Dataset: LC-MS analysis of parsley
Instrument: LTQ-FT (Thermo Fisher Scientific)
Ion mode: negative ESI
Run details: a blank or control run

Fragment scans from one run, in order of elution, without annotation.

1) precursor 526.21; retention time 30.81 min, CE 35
370.04 (13), 371.84 (14), 456.97 (14), 480.01 (100), 480.73 (25), 482.84 (38), 509.37 (40), 516.85 (37)

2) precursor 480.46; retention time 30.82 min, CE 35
257.14 (19), 319.32 (82), 389.74 (41), 396.71 (20), 397.70 (28), 411.88 (48), 433.40 (31), 436.26 (43), 453.87 (31), 461.22 (94), 461.99 (100), 462.88 (22), 472.22 (45), 480.36 (25)

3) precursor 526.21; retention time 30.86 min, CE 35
355.98 (24), 423.85 (93), 435.90 (100), 437.44 (60), 439.08 (34), 455.94 (47), 459.70 (22), 479.93 (79), 480.77 (73), 482.24 (75), 490.77 (91), 502.63 (29), 504.02 (33), 505.63 (51), 508.02 (71), 508.90 (15), 511.04 (36), 523.91 (24)

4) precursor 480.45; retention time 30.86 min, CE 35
345.12 (16), 351.07 (17), 385.94 (38), 390.59 (21), 391.50 (19), 392.77 (46), 419.47 (23), 434.23 (26), 435.90 (86), 437.13 (53), 461.95 (50), 463.06 (93), 471.76 (100)

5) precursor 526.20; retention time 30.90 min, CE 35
438.14 (18), 479.71 (31), 484.82 (13), 494.05 (11), 503.05 (16), 507.68 (75), 508.56 (22), 516.86 (100)

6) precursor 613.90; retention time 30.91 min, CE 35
525.72 (17), 529.70 (46), 547.87 (26), 561.32 (100), 567.74 (31), 586.71 (78), 596.75 (96)

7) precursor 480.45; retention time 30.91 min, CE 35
234.32 (14), 387.18 (6), 393.01 (19), 396.06 (18), 433.71 (23), 437.15 (15), 449.32 (24), 462.03 (100), 463.02 (9), 469.98 (12), 471.56 (63)

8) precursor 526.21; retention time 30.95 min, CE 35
444.54 (12), 457.89 (13), 480.11 (18), 482.44 (47), 502.96 (100), 507.79 (38), 508.54 (60), 516.74 (76), 517.40 (23)

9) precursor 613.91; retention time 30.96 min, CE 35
526.87 (79), 569.61 (15), 579.63 (71), 590.22 (28), 604.71 (14), 605.46 (100), 613.92 (66)

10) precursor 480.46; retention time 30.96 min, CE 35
288.06 (7), 309.91 (9), 347.36 (11), 348.09 (27), 361.10 (5), 368.95 (17), 389.76 (14), 390.85 (13), 397.84 (15), 433.97 (11), 435.05 (7), 435.91 (29), 436.65 (14), 461.71 (100), 462.87 (7), 463.94 (7), 471.31 (29), 472.06 (10)

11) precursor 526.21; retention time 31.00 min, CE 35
245.06 (59), 432.29 (32), 435.50 (71), 436.14 (44), 437.92 (42), 479.91 (30), 480.89 (77), 482.65 (47), 484.81 (29), 499.10 (100), 507.94 (64), 508.79 (39), 516.58 (37)

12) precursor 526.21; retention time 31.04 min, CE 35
423.89 (25), 435.71 (76), 457.70 (40), 480.90 (16), 490.42 (20), 507.61 (100), 508.65 (62)

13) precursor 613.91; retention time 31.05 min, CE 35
340.98 (33), 523.70 (41), 525.83 (30), 539.44 (63), 567.75 (40), 569.18 (43), 578.02 (71), 582.41 (66), 590.89 (28), 595.63 (100)

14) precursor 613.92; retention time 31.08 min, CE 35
506.71 (100), 518.13 (29), 539.89 (54), 567.78 (15), 577.63 (56)

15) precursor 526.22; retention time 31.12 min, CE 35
378.78 (11), 449.89 (16), 479.67 (28), 480.82 (10), 482.78 (16), 483.40 (13), 487.98 (10), 495.60 (7), 499.37 (26), 500.59 (7), 502.67 (59), 508.09 (42), 508.97 (11), 516.46 (100)

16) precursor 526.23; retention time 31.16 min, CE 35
435.63 (42), 479.81 (100), 481.00 (53), 493.47 (65), 507.81 (22), 508.68 (57)

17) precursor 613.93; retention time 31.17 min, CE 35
230.80 (20), 543.80 (38), 568.08 (85), 569.31 (55), 576.08 (65), 595.87 (100)

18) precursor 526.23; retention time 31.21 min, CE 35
351.30 (13), 446.91 (25), 467.82 (21), 480.86 (15), 481.94 (100), 483.49 (19), 508.11 (36)

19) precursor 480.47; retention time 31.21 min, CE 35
204.88 (10), 234.09 (21), 345.32 (28), 395.94 (43), 411.75 (31), 415.93 (37), 433.91 (100), 457.16 (82), 461.82 (18), 462.67 (33), 471.45 (29), 480.09 (18)

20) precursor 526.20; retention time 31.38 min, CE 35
312.96 (14), 411.69 (7), 447.37 (17), 452.73 (5), 479.87 (11), 480.88 (35), 481.68 (13), 495.68 (100), 507.75 (28), 508.66 (18), 517.63 (19), 525.97 (5)

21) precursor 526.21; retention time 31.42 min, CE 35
197.73 (6), 355.89 (9), 369.70 (8), 374.81 (15), 404.24 (19), 435.78 (23), 458.84 (44), 464.09 (20), 472.05 (17), 476.97 (21), 479.82 (100), 480.98 (59), 482.85 (24), 503.25 (35), 506.73 (20), 508.08 (69), 508.80 (84)

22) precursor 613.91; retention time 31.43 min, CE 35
467.95 (9), 528.94 (9), 545.85 (10), 567.88 (60), 577.82 (8), 587.48 (14), 590.68 (100), 595.67 (36), 605.03 (14)

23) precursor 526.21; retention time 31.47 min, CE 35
366.00 (15), 408.89 (46), 452.86 (32), 477.89 (20), 479.19 (36), 480.79 (42), 483.05 (17), 491.01 (14), 505.88 (47), 507.78 (100), 508.82 (38)

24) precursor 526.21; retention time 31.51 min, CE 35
381.90 (13), 415.08 (51), 450.72 (25), 479.83 (26), 480.68 (25), 481.70 (100), 503.38 (23), 507.63 (54)

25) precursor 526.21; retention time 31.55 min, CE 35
464.10 (12), 479.88 (100), 480.91 (38), 481.83 (61), 486.82 (83), 502.45 (53), 505.89 (26), 507.39 (19), 508.94 (38)

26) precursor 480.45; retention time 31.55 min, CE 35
367.14 (12), 386.24 (11), 408.06 (16), 411.74 (23), 434.03 (100), 435.44 (31), 436.28 (62), 459.05 (20), 462.01 (69), 463.43 (25)

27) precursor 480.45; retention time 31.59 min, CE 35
218.99 (24), 280.95 (33), 378.31 (37), 391.02 (29), 393.08 (65), 411.87 (27), 424.53 (41), 433.88 (100), 435.08 (19), 436.15 (25), 457.28 (55), 462.04 (17), 462.75 (78), 480.75 (62)

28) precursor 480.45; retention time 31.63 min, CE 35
230.18 (21), 292.19 (24), 306.85 (34), 395.86 (55), 400.18 (14), 411.72 (21), 433.82 (55), 435.13 (100), 435.88 (87), 439.91 (67), 462.22 (40), 462.83 (61)

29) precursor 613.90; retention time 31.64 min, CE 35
503.44 (19), 512.48 (17), 513.99 (46), 525.54 (48), 538.65 (52), 552.73 (28), 567.99 (100), 595.96 (47)

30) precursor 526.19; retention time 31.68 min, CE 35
285.27 (33), 436.82 (23), 479.98 (75), 482.97 (21), 485.98 (13), 490.00 (74), 503.09 (20), 507.57 (24), 511.04 (41), 516.49 (62), 517.33 (100)

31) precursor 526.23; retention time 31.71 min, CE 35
364.01 (22), 413.11 (11), 458.15 (20), 473.31 (32), 479.73 (56), 480.48 (15), 481.90 (88), 483.07 (17), 503.59 (46), 516.76 (100)

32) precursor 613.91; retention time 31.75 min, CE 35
506.71 (56), 529.60 (44), 545.50 (75), 546.11 (21), 570.18 (100), 590.75 (58)

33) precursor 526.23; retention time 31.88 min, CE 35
207.09 (13), 433.83 (14), 458.78 (15), 479.85 (57), 480.98 (24), 481.86 (41), 486.24 (73), 500.15 (36), 507.77 (100), 508.55 (20), 510.92 (21), 511.92 (24)

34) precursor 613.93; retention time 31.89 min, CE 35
382.52 (31), 527.41 (19), 577.89 (26), 591.75 (38), 594.01 (100), 598.62 (36)

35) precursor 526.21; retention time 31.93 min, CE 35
282.97 (34), 325.04 (33), 394.02 (29), 433.74 (34), 437.88 (23), 444.73 (19), 446.33 (17), 451.84 (28), 457.79 (50), 458.99 (23), 481.26 (100), 483.17 (22), 490.21 (48), 507.03 (13)

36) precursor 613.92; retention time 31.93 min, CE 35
477.89 (8), 568.06 (61), 569.15 (11), 590.71 (100), 593.30 (19), 595.59 (80)

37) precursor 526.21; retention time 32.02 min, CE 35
412.08 (29), 458.77 (88), 480.02 (100), 496.20 (34), 504.87 (36), 507.77 (71), 510.64 (55), 517.41 (60)

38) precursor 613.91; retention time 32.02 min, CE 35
326.53 (33), 432.41 (26), 522.66 (10), 567.93 (100), 589.79 (48), 590.99 (82), 593.45 (12), 595.86 (11)

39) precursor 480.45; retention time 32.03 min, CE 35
333.90 (24), 335.14 (22), 395.12 (48), 395.93 (56), 407.01 (27), 412.66 (23), 433.92 (42), 435.75 (10), 444.27 (14), 450.04 (26), 461.75 (100), 462.90 (58)

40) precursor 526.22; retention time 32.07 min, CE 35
264.01 (36), 424.85 (13), 435.65 (41), 453.73 (36), 479.80 (96), 481.89 (33), 482.75 (16), 486.88 (28), 507.86 (100), 508.88 (34), 517.64 (32)
